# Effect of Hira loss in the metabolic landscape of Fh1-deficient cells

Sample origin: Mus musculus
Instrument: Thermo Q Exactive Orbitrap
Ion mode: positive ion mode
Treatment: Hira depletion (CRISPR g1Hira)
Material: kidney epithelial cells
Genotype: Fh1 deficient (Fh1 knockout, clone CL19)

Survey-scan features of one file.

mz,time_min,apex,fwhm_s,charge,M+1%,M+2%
232.154,2.73,4.1e7,7,1,12,1
112.087,2.81,1.0e7,27,1,6,-
83.060,2.81,7.1e6,13,-,-,-
95.060,2.83,5.9e6,12,-,-,-
220.118,2.89,9.3e7,9,1,10,1
242.100,2.89,6.5e6,8,1,9,-
150.112,2.89,4.2e6,10,1,7,-
120.081,2.91,2.8e6,12,-,-,-
198.087,3.06,9.8e6,8,1,9,1
104.071,3.06,6.1e6,10,1,6,-
120.081,3.06,3.7e6,9,-,-,-
83.060,3.10,8.3e6,28,-,-,-
136.062,3.14,2.5e6,9,-,-,-
210.134,3.18,5.5e7,12,1,8,1
218.138,3.20,3.0e6,10,1,12,-
114.066,3.28,1.4e8,9,1,0,-
325.153,3.28,1.2e7,12,1,11,4
227.125,3.28,8.6e6,7,1,8,-
115.069,3.28,7.7e6,9,1,7,-
143.081,3.32,6.3e6,12,-,-,-
118.086,3.34,2.7e6,10,-,-,-
104.071,3.36,5.8e6,8,-,-,-
83.060,3.45,7.6e6,8,-,-,-
207.113,3.45,5.8e6,10,1,11,-
377.173,3.45,4.4e6,13,1,17,-
118.065,3.45,2.9e6,6,1,8,-
166.086,3.47,4.6e8,10,1,10,-
120.081,3.47,1.6e8,9,1,8,-
103.054,3.47,3.0e6,7,1,10,-
190.086,3.47,2.8e6,10,1,10,-
548.296,3.49,2.7e6,13,1,34,5
149.060,3.49,2.7e6,9,1,11,-
445.164,3.55,2.9e6,22,1,16,8
83.060,3.59,7.1e6,13,-,-,-
104.071,3.61,6.4e6,3,-,-,-
112.087,3.61,6.2e6,22,-,-,-
143.081,3.74,5.5e6,24,-,-,-
104.071,3.76,6.2e6,22,-,-,-
133.105,3.78,3.8e6,9,-,-,-
143.081,3.86,6.0e6,55,-,-,-
83.060,3.90,7.6e6,16,-,-,-
132.097,3.94,2.5e6,13,-,-,-
132.102,3.97,3.7e8,14,1,7,-
86.096,3.97,5.2e7,12,1,6,-
173.128,3.97,6.4e6,14,1,10,-
130.050,3.99,1.2e7,8,1,7,-
219.097,4.05,7.9e6,15,1,8,-
204.123,4.07,9.4e7,15,1,10,1
162.076,4.09,2.6e6,14,1,9,-
104.071,4.11,6.6e6,22,1,6,-
83.060,4.19,7.3e6,19,-,-,-
124.087,4.19,6.2e6,31,-,-,-
112.087,4.19,5.8e6,20,-,-,-
118.082,4.21,4.7e6,15,-,-,-
127.073,4.22,3.5e6,12,-,-,-
118.086,4.24,6.8e8,16,1,6,-
119.083,4.30,2.5e6,15,-,-,-
133.105,4.32,1.9e7,13,1,2,-
118.090,4.32,3.6e6,16,-,-,-
343.189,4.32,2.8e6,21,1,18,-
514.312,4.34,4.0e6,41,-,-,-
189.087,4.36,4.3e6,21,1,9,-
133.105,4.44,8.0e6,6,-,-,-
104.071,4.46,5.5e6,6,-,-,-
101.071,4.56,2.5e7,17,-,-,-
104.053,4.56,1.2e7,10,1,5,3
83.060,4.56,1.1e7,21,-,-,-
112.087,4.56,1.0e7,70,1,5,-
104.070,4.56,8.8e6,7,-,-,-
95.060,4.56,6.4e6,21,1,7,-
150.058,4.58,2.2e8,14,1,0,5
133.032,4.58,4.1e7,14,1,5,4
151.062,4.59,1.3e7,14,1,2,5
361.145,4.61,4.1e6,15,1,14,9
104.071,4.75,6.3e6,11,-,-,-
123.055,4.79,4.4e6,60,-,-,-
205.097,4.87,3.8e7,16,1,12,-
416.184,4.87,4.5e6,18,1,21,3
188.071,4.91,2.2e7,15,1,11,-
139.050,4.93,2.7e6,7,-,-,-
423.182,4.96,4.7e6,98,-,-,-
124.087,5.06,5.9e6,61,-,-,-
143.081,5.06,5.8e6,49,-,-,-
139.050,5.06,3.3e6,18,1,8,-
104.071,5.10,8.8e6,25,1,5,-
118.086,5.10,5.5e6,5,-,-,-
95.060,5.10,4.8e6,33,-,-,-
104.071,5.24,7.9e6,8,-,-,-
166.107,5.39,3.4e6,13,1,7,-
80.131,5.41,3.2e6,8,-,-,-
72.081,5.43,1.0e7,7,-,-,-
83.060,5.45,8.1e6,50,-,-,-
194.084,5.47,9.0e6,170,-,-,-
95.060,5.47,4.2e6,7,-,-,-
500.296,5.53,3.0e6,23,-,-,-
72.081,5.57,1.9e7,6,-,-,-
159.113,5.57,2.7e6,19,-,-,-
118.086,5.59,1.7e8,17,1,6,1
80.131,5.59,1.3e7,9,1,5,-
83.060,5.59,8.2e6,10,-,-,-
79.021,5.59,2.5e6,12,-,-,-
72.081,5.63,1.8e7,14,1,6,-
126.136,5.65,9.3e7,19,1,6,1
171.113,5.65,2.4e7,280,1,9,-
80.131,5.65,1.4e7,13,1,5,-
143.081,5.65,4.5e6,15,-,-,-
95.060,5.67,3.8e6,17,-,-,-
90.091,5.78,3.3e6,40,1,5,-
101.071,5.80,1.9e7,87,-,-,-
83.060,5.80,8.5e6,26,-,-,-
79.021,5.80,2.8e6,12,-,-,-
90.091,5.84,2.6e6,7,1,7,-
112.087,5.94,7.3e6,8,-,-,-
117.074,5.96,1.0e7,6,-,-,-
95.060,5.96,4.0e6,6,-,-,-
116.071,6.04,2.9e8,11,1,0,-
327.158,6.06,1.5e7,27,1,13,-
95.060,6.08,4.1e6,7,-,-,-
116.071,6.10,3.2e8,12,1,0,-
101.071,6.10,2.0e7,33,-,-,-
117.074,6.10,1.8e7,16,1,3,-
157.097,6.10,3.0e6,21,-,-,-
70.065,6.13,5.0e6,12,-,-,-
104.071,6.13,4.3e6,8,-,-,-
117.074,6.23,1.0e7,5,-,-,-
166.097,6.25,7.6e6,230,-,-,-
143.081,6.25,6.2e6,40,-,-,-
112.087,6.37,9.5e6,34,-,-,-
83.060,6.37,8.5e6,40,-,-,-
104.071,6.37,8.0e6,14,-,-,-
95.060,6.37,5.5e6,19,-,-,-
90.091,6.37,2.6e6,13,-,-,-
79.021,6.37,2.5e6,6,-,-,-
124.087,6.39,6.5e6,58,-,-,-
170.092,6.41,7.3e6,79,1,9,-
104.071,6.49,7.1e6,13,1,5,-
122.081,6.49,3.3e6,5,-,-,-
146.081,6.49,2.7e6,20,-,-,-
134.081,6.51,4.9e6,22,1,5,-
125.071,6.51,3.3e6,217,1,9,-
143.081,6.60,6.0e6,57,-,-,-
95.060,6.60,5.0e6,13,-,-,-
79.021,6.60,2.7e6,31,-,-,-
90.091,6.60,2.5e6,20,-,-,-
122.081,6.70,1.3e7,22,1,5,-
333.168,6.70,1.3e7,15,1,11,4
423.182,6.72,6.0e6,37,1,17,9
112.087,6.72,4.8e6,8,-,-,-
445.164,6.82,2.6e6,21,1,17,10
83.060,6.83,7.1e6,9,-,-,-
234.077,6.89,9.9e6,27,1,8,5
212.105,6.89,2.8e6,41,-,-,-
383.217,6.93,2.7e6,316,1,21,-
123.044,6.95,4.2e6,10,-,-,-
162.112,7.03,2.2e8,18,1,8,1
165.054,7.03,1.9e7,22,-,-,-
136.076,7.03,1.4e7,23,1,9,-
147.044,7.03,2.8e6,19,1,13,-
182.081,7.08,1.1e8,23,1,9,1
101.071,7.08,2.0e7,23,-,-,-
146.117,7.08,1.9e7,24,1,7,-
83.060,7.08,9.4e6,19,-,-,-
124.087,7.08,8.9e6,43,1,7,-
104.070,7.08,6.5e6,23,-,-,-
123.044,7.08,5.2e6,15,1,7,-
90.091,7.08,3.4e6,18,-,-,-
119.049,7.08,2.9e6,23,1,8,-
160.133,7.14,2.8e6,20,1,9,-
709.071,7.67,8.3e6,35,1,9,-
711.068,7.68,1.6e7,36,1,10,-
713.065,7.76,1.9e7,36,-,-,-
715.062,7.76,1.5e7,35,1,8,57
499.056,7.76,4.1e6,30,-,-,-
338.049,7.76,3.7e6,34,-,-,-
719.056,7.76,3.6e6,36,-,-,-
446.053,7.76,3.4e6,35,-,-,-
444.056,7.76,2.9e6,35,-,-,-
501.053,7.76,2.9e6,35,-,-,-
497.059,7.76,2.8e6,33,-,-,-
340.046,7.76,2.8e6,33,-,-,-
112.087,7.84,2.6e6,3,-,-,-
124.087,7.88,4.7e6,5,-,-,-
306.129,7.90,5.2e6,13,1,12,2
125.071,7.90,2.8e6,12,-,-,-
400.243,7.90,2.5e6,72,1,29,-
95.060,7.92,4.4e6,9,-,-,-
175.108,7.96,7.5e6,13,1,7,-
101.071,8.01,1.6e7,15,-,-,-
104.070,8.01,1.1e7,16,-,-,-
83.060,8.01,7.2e6,7,-,-,-
198.089,8.01,4.4e6,23,1,7,-
186.124,8.01,4.0e6,119,-,-,-
125.071,8.01,3.3e6,60,-,-,-
83.060,8.07,6.2e6,7,-,-,-
143.081,8.15,5.4e6,12,1,8,-
143.082,8.19,4.5e6,10,1,10,-
101.071,8.27,1.9e7,37,-,-,-
104.070,8.27,1.7e7,24,1,4,-
83.060,8.27,7.9e6,12,-,-,-
95.060,8.27,6.5e6,6,1,6,-
423.182,8.36,8.9e6,66,1,17,10
315.158,8.36,5.4e6,43,-,-,-
106.086,8.36,3.5e6,7,1,5,-
382.200,8.36,3.2e6,46,1,14,-
120.065,8.42,2.5e6,14,-,-,-
171.113,8.44,2.7e7,69,-,-,-
106.086,8.44,3.9e6,6,1,5,-
112.087,8.50,1.0e7,42,-,-,-
83.060,8.50,8.0e6,22,-,-,-
95.060,8.54,4.8e6,9,-,-,-
104.070,8.56,1.1e7,14,-,-,-
102.055,8.57,7.2e6,3,-,-,-
212.084,8.57,3.6e6,60,-,-,-
118.086,8.57,2.5e6,58,-,-,-
83.060,8.59,4.1e6,12,-,-,-
445.164,8.63,9.1e6,42,-,-,-
250.051,8.65,4.2e6,34,-,-,-
234.077,8.67,3.8e7,37,1,7,5
212.095,8.69,5.5e8,73,1,7,4
120.065,8.69,2.2e8,12,1,0,1
102.055,8.69,2.2e7,9,1,5,-
74.060,8.69,1.5e7,6,1,4,-
121.069,8.69,1.0e7,12,1,14,-
331.152,8.69,3.2e6,14,1,12,-
101.071,8.71,1.5e7,14,-,-,-
194.084,8.71,1.2e7,69,1,8,-
213.094,8.71,2.7e6,61,-,-,-
95.060,8.73,5.1e6,20,-,-,-
212.103,8.73,3.2e6,57,-,-,-
90.091,8.73,2.6e6,134,-,-,-
491.179,8.77,4.9e6,16,1,18,-
280.091,8.79,1.8e7,18,-,-,-
112.087,8.84,9.2e6,22,1,6,-
132.065,8.84,7.4e6,5,-,-,-
132.077,8.84,7.2e6,3,-,-,-
83.060,8.84,6.7e6,7,-,-,-
446.158,8.92,5.0e6,23,-,-,-
128.018,8.92,2.8e6,5,-,-,-
132.066,8.96,2.7e7,10,1,5,-
126.022,9.00,1.5e8,12,1,2,5
251.036,9.00,1.2e7,9,1,4,9
167.048,9.02,8.4e6,12,1,5,5
132.071,9.02,5.2e6,12,-,-,-
90.055,9.04,6.5e7,9,1,5,-
101.071,9.04,1.3e7,17,-,-,-
133.074,9.04,1.2e7,6,-,-,-
143.048,9.04,2.6e6,14,-,-,-
215.070,9.05,3.7e6,7,-,-,-
124.999,9.05,2.9e6,13,-,-,-
132.077,9.07,1.2e9,12,1,0,-
133.080,9.07,4.9e7,12,1,10,-
343.164,9.07,1.9e7,13,1,15,6
114.066,9.07,4.7e6,12,-,-,-
104.107,9.07,4.3e6,12,-,-,-
90.055,9.09,8.8e7,13,1,3,-
83.060,9.09,6.8e6,20,-,-,-
263.146,9.09,3.5e6,8,-,-,-
389.179,9.13,2.9e7,12,1,12,-
132.081,9.13,7.5e6,10,-,-,-
283.110,9.15,5.2e6,17,-,-,-
284.106,9.17,1.9e7,17,-,-,-
258.099,9.17,1.1e7,12,-,-,-
262.604,9.17,5.0e6,12,2,27,-
523.198,9.17,2.8e6,12,-,-,-
261.117,9.17,2.7e6,20,-,-,-
515.213,9.19,4.9e7,10,1,17,4
129.066,9.19,7.4e6,6,-,-,-
258.092,9.19,5.9e6,17,-,-,-
258.132,9.19,3.5e6,12,-,-,-
258.110,9.23,2.3e9,18,1,9,1
262.102,9.23,2.5e7,13,1,5,-
361.087,9.23,7.3e6,17,-,-,-
104.107,9.23,6.8e6,12,1,6,-
261.604,9.23,6.1e6,14,-,-,-
124.999,9.23,5.4e6,14,-,-,-
184.073,9.23,5.0e6,21,-,-,-
90.055,9.25,2.8e7,9,-,-,-
362.083,9.25,2.8e7,18,1,10,-
101.071,9.25,1.2e7,7,-,-,-
537.194,9.25,6.5e6,9,1,19,-
129.066,9.29,1.5e7,10,-,-,-
280.092,9.29,1.3e7,14,1,9,-
469.197,9.30,1.9e7,16,1,20,6
336.087,9.30,3.8e6,16,1,17,-
491.179,9.32,4.2e6,9,1,18,-
83.060,9.38,6.6e6,12,-,-,-
124.087,9.38,5.2e6,43,-,-,-
95.060,9.38,4.5e6,12,-,-,-
212.084,9.38,3.6e6,30,-,-,-
110.027,9.40,2.1e7,10,1,2,5
171.113,9.40,2.0e7,112,-,-,-
110.071,9.42,4.7e6,7,-,-,-
321.114,9.42,3.8e6,9,1,11,-
212.087,9.42,2.7e6,20,-,-,-
156.077,9.44,7.5e7,21,1,7,-
367.164,9.46,9.1e6,17,1,14,-
83.060,9.46,5.8e6,5,-,-,-
112.087,9.50,8.3e6,7,-,-,-
104.070,9.52,1.1e7,10,1,5,-
83.060,9.54,6.3e6,6,-,-,-
124.087,9.54,5.0e6,13,-,-,-
110.071,9.54,4.7e6,15,-,-,-
315.158,9.54,4.6e6,16,1,13,2
112.087,9.56,9.0e6,8,1,7,-
349.117,9.56,2.7e6,21,-,-,-
95.060,9.58,4.7e6,18,1,7,-
144.982,9.58,2.8e6,26,-,-,-
83.060,9.63,6.4e6,27,-,-,-
131.053,9.65,2.1e7,6,-,-,-
147.069,9.65,4.8e6,6,-,-,-
84.044,9.69,2.5e7,6,-,-,-
147.069,9.69,5.6e6,14,-,-,-
130.054,9.71,3.7e6,15,-,-,-
359.167,9.73,5.8e6,16,-,-,-
147.076,9.75,1.3e9,8,1,0,1
130.050,9.75,7.0e8,14,1,0,1
148.080,9.75,7.2e7,8,1,2,1
171.076,9.75,4.4e7,15,1,8,-
131.053,9.75,3.9e7,13,1,2,-
148.073,9.77,9.6e6,13,1,5,-
102.055,9.77,2.8e6,14,-,-,-
358.163,9.79,4.3e7,17,-,-,-
101.071,9.79,2.2e7,17,1,5,-
169.058,9.79,8.4e6,18,1,9,-
90.055,9.83,2.8e7,5,-,-,-
170.057,9.88,8.0e6,27,-,-,-
124.087,9.88,4.9e6,27,-,-,-
133.061,9.88,4.1e6,12,-,-,-
90.055,9.92,6.5e7,12,1,4,-
87.044,9.92,3.0e6,7,-,-,-
104.070,9.94,2.8e7,13,1,5,-
301.142,9.94,8.1e6,13,1,11,5
86.060,9.94,3.7e6,12,-,-,-
315.158,9.96,5.8e6,20,1,12,4
112.087,9.98,9.1e6,12,-,-,-
118.086,10.06,3.5e6,9,1,8,-
95.060,10.10,5.1e6,20,-,-,-
258.110,10.12,6.0e7,5,1,9,-
132.077,10.12,1.9e7,5,1,4,-
101.071,10.12,1.5e7,39,-,-,-
367.164,10.12,5.6e6,17,1,16,-
124.087,10.12,4.8e6,10,-,-,-
143.081,10.12,3.5e6,30,-,-,-
234.077,10.14,1.3e7,38,-,-,-
445.164,10.14,8.3e6,14,1,14,8
90.091,10.14,2.6e6,62,-,-,-
656.251,10.14,2.6e6,14,1,32,17
423.182,10.15,3.3e7,14,1,15,9
76.039,10.15,1.5e7,12,1,3,-
132.077,10.19,6.3e6,8,-,-,-
212.095,10.21,6.3e8,97,1,7,4
106.050,10.21,4.0e7,10,1,3,-
250.051,10.21,3.3e6,16,1,9,9
213.094,10.21,2.9e6,18,-,-,-
104.070,10.25,9.6e6,8,-,-,-
124.087,10.25,4.5e6,17,1,10,-
270.148,10.27,3.1e6,31,1,14,-
212.087,10.29,4.3e6,46,-,-,-
361.182,10.31,2.4e6,10,1,19,-
104.070,10.33,1.0e7,6,-,-,-
112.087,10.33,8.7e6,22,-,-,-
95.060,10.33,5.1e6,14,-,-,-
559.157,10.33,4.8e6,9,1,23,3
348.069,10.35,3.7e6,18,1,11,-
216.063,10.39,2.1e7,10,1,5,-
427.150,10.39,5.9e6,10,1,15,-
520.181,10.39,4.7e6,29,-,-,-
308.090,10.42,1.7e8,25,1,11,4
332.561,10.42,7.3e6,21,2,23,-
519.178,10.44,2.4e7,28,-,-,-
664.115,10.44,1.2e7,21,1,24,-
148.060,10.48,1.4e8,12,1,6,1
84.044,10.48,3.4e6,7,1,3,-
102.055,10.48,3.2e6,12,-,-,-
359.147,10.50,4.8e6,12,-,-,-
104.070,10.54,1.2e7,12,-,-,-
95.060,10.54,4.9e6,25,1,7,-
83.060,10.56,6.0e6,47,-,-,-
124.087,10.56,4.8e6,10,-,-,-
143.081,10.56,3.3e6,82,-,-,-
123.055,10.56,3.0e6,32,-,-,-
330.072,10.56,2.9e6,34,-,-,-
176.103,10.60,1.4e7,9,1,7,-
159.076,10.60,6.9e6,10,1,8,-
233.076,10.62,2.7e6,9,-,-,-
104.070,10.69,1.3e7,13,-,-,-
101.071,10.69,1.2e7,12,-,-,-
104.107,10.85,3.2e6,5,-,-,-
101.071,10.87,1.2e7,13,-,-,-
396.164,10.87,6.1e6,36,-,-,-
184.062,10.89,5.5e6,28,-,-,-
184.082,10.91,1.2e7,29,-,-,-
427.105,10.91,8.0e6,23,1,13,-
125.000,10.91,3.7e6,9,-,-,-
245.113,10.96,5.4e6,13,1,15,-
428.178,10.96,3.1e6,14,1,22,-
184.073,11.00,1.9e9,29,1,5,1
262.050,11.00,4.0e7,51,-,-,-
185.071,11.00,5.7e6,30,-,-,-
125.000,11.00,4.0e6,20,-,-,-
